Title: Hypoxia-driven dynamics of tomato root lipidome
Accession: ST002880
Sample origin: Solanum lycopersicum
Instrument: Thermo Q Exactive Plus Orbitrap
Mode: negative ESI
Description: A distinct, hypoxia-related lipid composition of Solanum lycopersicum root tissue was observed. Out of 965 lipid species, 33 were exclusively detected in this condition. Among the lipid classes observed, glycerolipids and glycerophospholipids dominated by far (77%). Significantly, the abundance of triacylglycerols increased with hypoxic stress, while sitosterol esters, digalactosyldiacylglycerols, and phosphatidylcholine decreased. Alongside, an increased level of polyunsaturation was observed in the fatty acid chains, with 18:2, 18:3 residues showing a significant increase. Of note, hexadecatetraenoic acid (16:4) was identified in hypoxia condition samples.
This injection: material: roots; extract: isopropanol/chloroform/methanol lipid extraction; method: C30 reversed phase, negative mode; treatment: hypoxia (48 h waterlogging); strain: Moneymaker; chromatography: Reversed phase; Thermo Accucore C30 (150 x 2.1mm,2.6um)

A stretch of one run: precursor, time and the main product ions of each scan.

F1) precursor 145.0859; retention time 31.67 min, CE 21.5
• 83.049   18
• 99.080   12
• 99.924   8
• 100.932   38
• 101.059   19
• 101.932   4
• 115.919   100
• 116.919   10
• 116.927   4
• 145.086   18

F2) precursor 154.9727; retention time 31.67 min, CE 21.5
• 58.990   11
• 60.986   23
• 68.994   18
• 69.086   19
• 69.090   8
• 112.984   100

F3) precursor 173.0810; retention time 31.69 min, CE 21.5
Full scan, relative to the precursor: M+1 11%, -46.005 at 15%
• 59.012   8
• 78.953   5
• 99.924   3
• 111.080   54
• 112.984   11
• 127.111   7
• 128.878   3
• 129.055   4
• 129.091   6
• 129.878   6
• 155.886   3
• 173.081   100

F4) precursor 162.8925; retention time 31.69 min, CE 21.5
• 73.884   1
• 75.929   1
• 82.101   2
• 91.021   1
• 101.923   1
• 118.991   7
• 119.049   5
• 162.893   100

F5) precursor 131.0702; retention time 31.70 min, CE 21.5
• 85.064   45
• 87.044   100
• 99.924   59
• 113.925   69
• 127.879   15
• 131.070   99

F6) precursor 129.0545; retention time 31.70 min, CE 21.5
• 85.028   100
• 101.023   27
• 129.054   25

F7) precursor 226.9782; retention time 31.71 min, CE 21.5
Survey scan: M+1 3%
• 68.994   8
• 112.984   100

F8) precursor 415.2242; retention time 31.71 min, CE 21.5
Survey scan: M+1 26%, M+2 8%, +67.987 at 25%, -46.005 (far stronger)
• 112.984   43
• 115.920   22
• 140.825   18
• 200.850   35
• 212.910   100
• 213.915   63
• 226.963   17
• 241.914   32
• 242.915   22
• 373.074   24

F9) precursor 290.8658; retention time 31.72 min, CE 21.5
• 164.888   11
• 258.876   100

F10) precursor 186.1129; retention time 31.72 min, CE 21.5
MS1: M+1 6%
• 71.085   9
• 99.924   4
• 115.919   3
• 125.096   58
• 142.897   10
• 158.892   14
• 169.084   2
• 186.113   100

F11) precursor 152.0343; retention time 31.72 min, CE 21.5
• 63.998   4
• 71.084   14
• 81.033   3
• 120.895   3
• 152.034   100

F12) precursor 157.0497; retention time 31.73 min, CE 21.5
• 89.023   18
• 98.938   36
• 99.924   6
• 113.060   33
• 113.925   100
• 114.933   5
• 157.050   16

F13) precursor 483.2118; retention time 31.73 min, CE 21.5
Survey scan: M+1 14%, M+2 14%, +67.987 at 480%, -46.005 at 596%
• 100.932   23
• 112.984   40
• 115.919   50
• 158.975   100
• 186.008   9
• 200.850   16
• 212.909   19
• 213.912   23
• 237.902   10
• 253.294   11
• 268.825   10
• 309.901   29
• 310.903   33
• 410.827   11

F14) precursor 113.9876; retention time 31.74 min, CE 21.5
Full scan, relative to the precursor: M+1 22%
• 57.033   4
• 59.049   6
• 68.994   100
• 69.915   12
• 69.998   88
• 113.988   22

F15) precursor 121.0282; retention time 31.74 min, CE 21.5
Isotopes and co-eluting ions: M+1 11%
• 70.887   11
• 94.028   4
• 121.028   100

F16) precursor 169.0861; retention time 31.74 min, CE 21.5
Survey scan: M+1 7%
• 70.068   22
• 71.049   10
• 97.064   7
• 125.059   7
• 125.096   100
• 134.894   4
• 169.086   50

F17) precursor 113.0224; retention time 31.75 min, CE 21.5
• 68.994   100

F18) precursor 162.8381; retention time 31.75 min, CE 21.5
• 91.021   6
• 97.005   3
• 98.978   3
• 101.923   4
• 118.991   12
• 119.013   4
• 119.049   10
• 162.838   100

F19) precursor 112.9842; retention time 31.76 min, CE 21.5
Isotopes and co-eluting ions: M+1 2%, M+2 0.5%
• 68.994   100
• 112.984   10

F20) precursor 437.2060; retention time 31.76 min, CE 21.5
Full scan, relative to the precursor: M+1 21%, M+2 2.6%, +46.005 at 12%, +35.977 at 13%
• 68.994   8
• 69.055   11
• 112.984   100

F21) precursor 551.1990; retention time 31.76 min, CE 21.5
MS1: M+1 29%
• 68.994   11
• 112.984   100

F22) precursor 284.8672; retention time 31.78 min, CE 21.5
• 112.984   13
• 158.889   13
• 252.877   100

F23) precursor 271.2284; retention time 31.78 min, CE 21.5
• 68.994   6
• 112.984   100
• 177.845   4
• 271.228   71

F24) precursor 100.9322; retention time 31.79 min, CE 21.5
• 57.033   2
• 96.033   1
• 100.932   100

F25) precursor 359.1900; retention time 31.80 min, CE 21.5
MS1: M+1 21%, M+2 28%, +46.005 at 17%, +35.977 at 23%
• 83.049   26
• 112.985   44
• 206.178   21
• 233.166   100
• 268.787   31
• 295.181   49
• 359.185   28

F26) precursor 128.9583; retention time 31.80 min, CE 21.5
• 83.901   14
• 85.028   100
• 99.924   18

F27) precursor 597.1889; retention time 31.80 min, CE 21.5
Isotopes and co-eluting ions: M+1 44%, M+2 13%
• 100.932   16
• 112.984   16
• 115.919   48
• 158.974   100
• 309.901   23
• 310.902   6
• 394.832   6

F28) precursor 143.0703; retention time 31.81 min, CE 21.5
• 61.987   65
• 73.980   48
• 99.044   84
• 113.925   100
• 137.992   50

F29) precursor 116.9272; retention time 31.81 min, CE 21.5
• 73.028   2
• 99.924   9
• 100.924   1
• 116.927   100

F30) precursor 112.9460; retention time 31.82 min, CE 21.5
• 68.994   100

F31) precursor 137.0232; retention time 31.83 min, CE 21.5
• 77.886   8
• 93.033   78
• 93.044   15
• 108.020   19
• 137.023   100

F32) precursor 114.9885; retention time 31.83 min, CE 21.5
• 59.049   6
• 68.994   100
• 71.012   10
• 71.049   5
• 97.930   13
• 99.924   62
• 114.989   11

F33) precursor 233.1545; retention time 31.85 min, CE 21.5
• 83.049   3
• 112.984   11
• 138.999   29
• 157.885   4
• 158.884   3
• 159.065   2
• 159.893   4
• 188.942   9
• 189.940   2
• 200.866   4
• 200.939   15
• 201.864   2
• 201.940   14
• 233.152   100

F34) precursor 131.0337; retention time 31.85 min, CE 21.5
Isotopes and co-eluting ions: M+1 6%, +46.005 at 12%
• 53.011   10
• 85.064   34
• 87.044   100
• 99.924   37
• 113.925   46
• 131.033   40

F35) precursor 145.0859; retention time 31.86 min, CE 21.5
• 83.049   17
• 99.080   8
• 99.924   8
• 100.932   36
• 101.059   20
• 115.919   100
• 116.919   14
• 116.927   6
• 145.086   16

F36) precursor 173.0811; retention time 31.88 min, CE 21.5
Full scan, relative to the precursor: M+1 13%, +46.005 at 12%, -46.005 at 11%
• 59.012   7
• 68.994   2
• 76.958   3
• 78.953   6
• 99.924   4
• 111.080   51
• 112.984   11
• 116.928   5
• 127.111   4
• 129.091   7
• 129.878   3
• 173.081   100

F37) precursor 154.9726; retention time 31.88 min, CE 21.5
• 58.990   13
• 60.986   30
• 68.994   19
• 112.984   100

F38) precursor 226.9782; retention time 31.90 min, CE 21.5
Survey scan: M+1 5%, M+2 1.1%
• 68.994   8
• 112.984   100

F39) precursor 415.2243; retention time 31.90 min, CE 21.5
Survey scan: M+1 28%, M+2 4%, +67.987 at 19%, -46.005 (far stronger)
• 96.098   19
• 112.984   24
• 141.169   20
• 158.974   20
• 184.856   17
• 200.850   24
• 212.911   100
• 213.911   74
• 216.846   22
• 241.914   40
• 242.916   26
• 298.850   24
• 302.365   21

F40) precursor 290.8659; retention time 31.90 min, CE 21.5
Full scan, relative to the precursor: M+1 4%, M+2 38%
• 164.888   9
• 258.876   100

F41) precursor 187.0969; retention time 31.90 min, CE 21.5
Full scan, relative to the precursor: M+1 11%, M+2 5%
• 59.012   2
• 84.938   2
• 99.924   6
• 115.919   3
• 116.927   3
• 125.096   50
• 126.099   3
• 142.897   7
• 143.070   4
• 143.898   11
• 158.892   12
• 159.893   20
• 169.086   2
• 187.097   100

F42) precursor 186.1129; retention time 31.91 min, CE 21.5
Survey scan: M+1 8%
• 112.984   3
• 125.096   52
• 142.897   9
• 158.892   16
• 186.113   100

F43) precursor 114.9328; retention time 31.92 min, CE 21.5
• 52.997   4
• 68.994   90
• 71.012   7
• 97.930   10
• 99.924   39
• 114.933   100

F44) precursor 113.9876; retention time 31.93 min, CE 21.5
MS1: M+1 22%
• 59.049   4
• 68.994   100
• 69.916   15
• 69.998   86
• 113.988   18

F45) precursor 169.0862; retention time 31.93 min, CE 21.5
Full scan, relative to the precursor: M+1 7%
• 71.049   10
• 97.064   8
• 125.060   9
• 125.096   100
• 134.893   8
• 169.086   53

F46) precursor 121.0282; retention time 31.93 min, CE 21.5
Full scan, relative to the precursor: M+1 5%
• 70.973   2
• 78.082   2
• 94.028   3
• 102.940   2
• 121.028   100

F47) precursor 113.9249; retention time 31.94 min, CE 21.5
• 57.033   5
• 59.049   8
• 68.994   100
• 69.998   94
• 113.925   22

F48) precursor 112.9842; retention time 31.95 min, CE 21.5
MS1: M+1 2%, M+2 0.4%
• 68.994   100
• 112.984   9

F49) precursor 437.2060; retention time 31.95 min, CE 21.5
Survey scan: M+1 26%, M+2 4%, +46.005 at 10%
• 68.994   9
• 69.056   12
• 112.984   100

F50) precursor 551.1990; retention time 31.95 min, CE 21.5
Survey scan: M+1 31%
• 68.994   12
• 112.984   100

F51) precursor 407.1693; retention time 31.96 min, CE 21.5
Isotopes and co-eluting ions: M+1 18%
• 68.994   8
• 112.984   100

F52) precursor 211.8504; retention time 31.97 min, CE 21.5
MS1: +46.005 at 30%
• 179.858   100
• 180.859   46
• 211.849   18

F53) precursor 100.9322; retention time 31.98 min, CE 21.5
• 99.924   36
• 100.925   66
• 100.932   100
• 100.945   33
• 100.966   2
• 101.023   2

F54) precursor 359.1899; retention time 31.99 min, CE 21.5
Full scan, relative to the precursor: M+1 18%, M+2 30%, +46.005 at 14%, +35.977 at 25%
• 61.992   5
• 69.087   19
• 69.091   100
• 107.882   4
• 112.984   12
• 135.168   6
• 210.168   6
• 233.166   27
• 268.788   8
• 295.182   11

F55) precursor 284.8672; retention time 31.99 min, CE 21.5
• 70.927   5
• 70.931   6
• 112.984   9
• 158.890   11
• 252.877   100

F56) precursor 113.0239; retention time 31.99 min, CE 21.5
• 68.994   100

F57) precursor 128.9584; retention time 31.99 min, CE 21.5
• 85.028   100
• 99.924   32

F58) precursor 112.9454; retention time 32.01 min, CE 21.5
• 68.994   100

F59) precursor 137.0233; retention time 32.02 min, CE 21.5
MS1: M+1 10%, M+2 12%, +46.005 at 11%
• 93.033   77
• 93.044   24
• 93.900   8
• 108.020   23
• 137.023   100

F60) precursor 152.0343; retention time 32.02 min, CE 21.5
• 88.010   3
• 108.044   3
• 120.895   4
• 122.036   3
• 152.034   100

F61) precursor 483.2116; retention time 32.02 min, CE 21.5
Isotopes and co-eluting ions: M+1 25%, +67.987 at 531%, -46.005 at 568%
• 100.932   21
• 112.984   42
• 115.919   38
• 158.974   100
• 168.050   9
• 200.851   13
• 212.910   19
• 213.913   11
• 245.084   11
• 261.935   9
• 309.901   35
• 310.902   21
• 331.090   9
• 352.898   9

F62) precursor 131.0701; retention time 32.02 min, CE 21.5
• 68.995   12
• 74.882   14
• 85.064   37
• 87.044   100
• 99.925   48
• 113.023   18
• 113.925   65
• 131.070   89

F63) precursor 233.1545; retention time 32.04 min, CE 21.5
• 83.049   3
• 112.984   8
• 138.999   33
• 157.885   4
• 158.893   4
• 158.931   2
• 159.893   5
• 188.941   9
• 200.866   5
• 200.939   16
• 201.865   2
• 201.940   19
• 215.154   2
• 233.152   100

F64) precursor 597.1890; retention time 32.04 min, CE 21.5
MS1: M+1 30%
• 100.932   18
• 112.984   16
• 115.919   44
• 158.975   100
• 309.901   19
• 310.902   10
• 394.832   7

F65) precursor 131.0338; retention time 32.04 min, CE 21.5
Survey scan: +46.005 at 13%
• 53.957   10
• 57.934   9
• 85.064   50
• 87.044   100
• 113.925   47
• 116.058   10
• 131.034   36

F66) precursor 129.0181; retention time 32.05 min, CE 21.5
• 70.891   100
• 85.028   91
• 101.023   25
• 129.018   46

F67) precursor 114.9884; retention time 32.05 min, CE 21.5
• 68.994   100
• 71.012   10
• 97.930   14
• 99.924   53
• 114.989   9

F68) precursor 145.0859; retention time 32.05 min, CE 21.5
• 83.049   17
• 99.080   10
• 99.924   8
• 100.932   38
• 101.059   16
• 101.932   5
• 115.919   100
• 116.919   12
• 116.927   4
• 145.086   16

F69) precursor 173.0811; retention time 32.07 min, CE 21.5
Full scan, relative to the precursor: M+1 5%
• 59.012   9
• 76.957   3
• 78.953   6
• 99.925   4
• 111.044   3
• 111.080   53
• 112.984   13
• 115.919   2
• 116.927   4
• 127.111   7
• 129.054   3
• 129.091   4
• 156.893   3
• 173.081   100

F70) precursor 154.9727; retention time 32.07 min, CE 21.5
• 58.990   10
• 60.986   27
• 68.994   20
• 71.049   6
• 111.044   4
• 111.080   4
• 112.984   100

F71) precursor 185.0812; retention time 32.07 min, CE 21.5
• 80.036   5
• 80.894   6
• 123.080   10
• 125.096   26
• 140.899   62
• 141.055   6
• 141.091   74
• 156.894   100
• 185.081   51

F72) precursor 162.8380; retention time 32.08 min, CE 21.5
• 101.922   4
• 118.991   10
• 119.049   13
• 162.838   100

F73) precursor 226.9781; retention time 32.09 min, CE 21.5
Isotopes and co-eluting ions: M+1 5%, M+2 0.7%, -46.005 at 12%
• 68.994   8
• 112.984   100

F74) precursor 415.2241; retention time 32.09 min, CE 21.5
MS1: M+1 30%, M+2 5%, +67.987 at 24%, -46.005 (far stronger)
• 112.984   41
• 150.927   22
• 199.849   20
• 200.850   31
• 212.911   100
• 213.750   19
• 213.911   96
• 216.847   39
• 241.913   53
• 242.914   26
• 298.848   27
• 363.041   20
• 369.217   22
• 405.920   20

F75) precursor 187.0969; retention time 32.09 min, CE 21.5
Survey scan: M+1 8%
• 59.012   2
• 99.924   5
• 115.919   3
• 116.927   3
• 125.096   46
• 126.099   3
• 129.934   2
• 142.897   9
• 143.898   13
• 158.892   12
• 159.893   22
• 169.086   2
• 187.097   100

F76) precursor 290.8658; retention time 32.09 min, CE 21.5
• 164.888   10
• 258.876   100

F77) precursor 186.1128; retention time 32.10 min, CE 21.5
• 70.986   6
• 97.064   2
• 99.924   2
• 125.096   49
• 142.094   2
• 142.897   8
• 143.070   2
• 158.892   18
• 186.113   100

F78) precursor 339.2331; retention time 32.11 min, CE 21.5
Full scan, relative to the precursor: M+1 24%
• 163.112   4
• 339.233   100

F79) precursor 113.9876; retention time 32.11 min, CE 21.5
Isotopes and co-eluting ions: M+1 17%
• 57.033   5
• 68.994   100
• 69.915   15
• 69.998   84
• 113.988   21

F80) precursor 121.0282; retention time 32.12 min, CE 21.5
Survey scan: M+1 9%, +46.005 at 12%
• 54.954   2
• 61.987   2
• 70.885   7
• 70.889   4
• 94.028   2
• 121.028   100

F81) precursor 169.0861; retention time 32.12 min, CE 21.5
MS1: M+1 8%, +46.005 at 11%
• 71.049   7
• 97.065   7
• 123.080   5
• 125.060   10
• 125.096   100
• 169.086   45

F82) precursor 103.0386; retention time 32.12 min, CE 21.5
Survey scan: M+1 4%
• 50.922   4
• 57.033   100
• 59.049   27
• 103.039   26

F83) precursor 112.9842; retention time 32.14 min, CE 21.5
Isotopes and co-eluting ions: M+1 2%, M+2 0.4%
• 68.994   100
• 112.984   9

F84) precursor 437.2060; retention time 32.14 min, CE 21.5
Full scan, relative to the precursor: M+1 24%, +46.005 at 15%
• 68.994   9
• 69.053   12
• 112.984   100

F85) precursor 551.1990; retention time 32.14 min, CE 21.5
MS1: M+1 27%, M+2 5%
• 68.994   11
• 112.984   100

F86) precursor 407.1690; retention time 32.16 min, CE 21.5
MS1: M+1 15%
• 68.994   7
• 70.067   10
• 70.071   19
• 112.984   100

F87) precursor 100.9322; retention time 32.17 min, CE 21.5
• 57.033   2
• 100.932   100

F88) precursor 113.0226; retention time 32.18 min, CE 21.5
• 68.994   100

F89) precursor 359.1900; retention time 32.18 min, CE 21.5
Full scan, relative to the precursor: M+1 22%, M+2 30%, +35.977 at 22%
• 53.948   24
• 95.973   25
• 112.984   70
• 233.165   100
• 268.787   36
• 295.182   50

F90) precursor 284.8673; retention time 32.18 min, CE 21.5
• 112.985   11
• 158.889   12
• 252.877   100
• 252.903   5

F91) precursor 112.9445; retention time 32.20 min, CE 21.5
• 68.994   100
